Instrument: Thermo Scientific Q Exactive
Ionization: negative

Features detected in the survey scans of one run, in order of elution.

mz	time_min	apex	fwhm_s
194.082	6.78	3.0e4	255
109.030	6.78	2.2e4	199
139.040	6.78	1.9e4	434
152.939	6.78	1.7e4	57
170.028	6.78	1.4e4	33
122.010	6.78	1.3e4	22
212.075	6.78	1.2e4	10
73.009	6.78	1.1e4	21
279.961	6.78	1.1e4	7
315.254	6.80	3.1e4	80
316.880	6.80	3.0e4	131
198.966	6.80	2.0e4	136
179.071	6.80	1.6e4	66
141.067	6.80	1.1e4	7
196.098	6.80	1.0e4	13
313.239	6.83	2.7e4	34
211.098	6.83	2.3e4	33
157.989	6.83	1.8e4	148
148.052	6.83	1.3e4	22
169.062	6.83	1.3e4	9
285.207	6.85	5.3e4	15
94.925	6.85	3.5e4	67
139.051	6.85	1.7e4	210
133.992	6.85	1.3e4	10
215.165	6.88	3.6e4	10
235.182	6.88	3.1e4	24
327.181	6.88	2.8e4	51
241.145	6.88	2.2e4	24
309.192	6.88	1.5e4	9
93.009	6.88	1.3e4	16
178.051	6.88	1.2e4	46
227.129	6.90	2.6e4	16
121.072	6.90	2.2e4	323
266.075	6.90	2.1e4	22
208.098	6.90	2.1e4	267
197.118	6.90	1.7e4	92
297.171	6.90	1.5e4	9
127.051	6.90	1.4e4	77
253.145	6.90	1.3e4	24
215.015	6.93	4.9e4	16
170.082	6.93	4.2e4	10
74.962	6.93	3.9e4	91
201.150	6.93	3.1e4	6
136.027	6.93	2.9e4	16
299.187	6.93	2.1e4	13
259.119	6.93	1.7e4	31
213.077	6.93	1.7e4	36
241.109	6.93	1.7e4	15
243.160	6.93	1.6e4	10
167.034	6.93	1.4e4	18
218.976	6.93	1.2e4	7
199.098	6.95	5.6e4	15
84.009	6.95	4.5e4	16
173.118	6.95	3.4e4	46
213.113	6.95	3.3e4	9
229.145	6.95	2.7e4	10
243.124	6.95	2.3e4	13
227.093	6.95	2.1e4	36
97.066	6.95	1.9e4	70
164.978	6.95	1.7e4	15
215.129	6.95	1.7e4	45
76.959	6.95	1.6e4	75
133.066	6.95	1.4e4	19
83.050	6.95	1.3e4	28
198.892	6.95	1.1e4	31
168.067	6.95	1.1e4	22
199.061	6.95	9.9e3	10
137.987	6.98	5.1e4	103
83.036	6.98	4.5e4	9
310.047	6.98	3.1e4	9
139.015	6.98	2.2e4	67
232.925	6.98	1.7e4	57
196.900	6.98	1.2e4	28
182.923	7.00	2.6e4	36
229.156	7.00	2.0e4	6
225.161	7.00	1.7e4	7
163.025	7.00	1.0e4	9
246.898	7.03	5.0e4	51
226.145	7.03	3.4e4	12
208.935	7.03	2.5e4	25
286.891	7.03	2.3e4	37
136.892	7.03	1.5e4	27
242.104	7.03	1.3e4	13
156.944	7.03	1.2e4	15
224.166	7.05	4.4e4	12
122.025	7.05	4.2e4	149
158.082	7.05	3.1e4	30
198.114	7.05	1.8e4	9
130.015	7.05	1.5e4	12
100.010	7.05	1.1e4	12
235.954	7.08	5.3e4	46
278.001	7.08	2.2e4	65
113.049	7.08	1.4e4	160
122.061	7.08	1.2e4	58
193.108	7.08	1.2e4	9
167.983	7.10	1.4e4	65
392.939	7.10	9.2e3	6
272.126	7.13	1.7e4	9
121.021	7.13	9.8e3	15
94.951	7.15	5.7e4	22
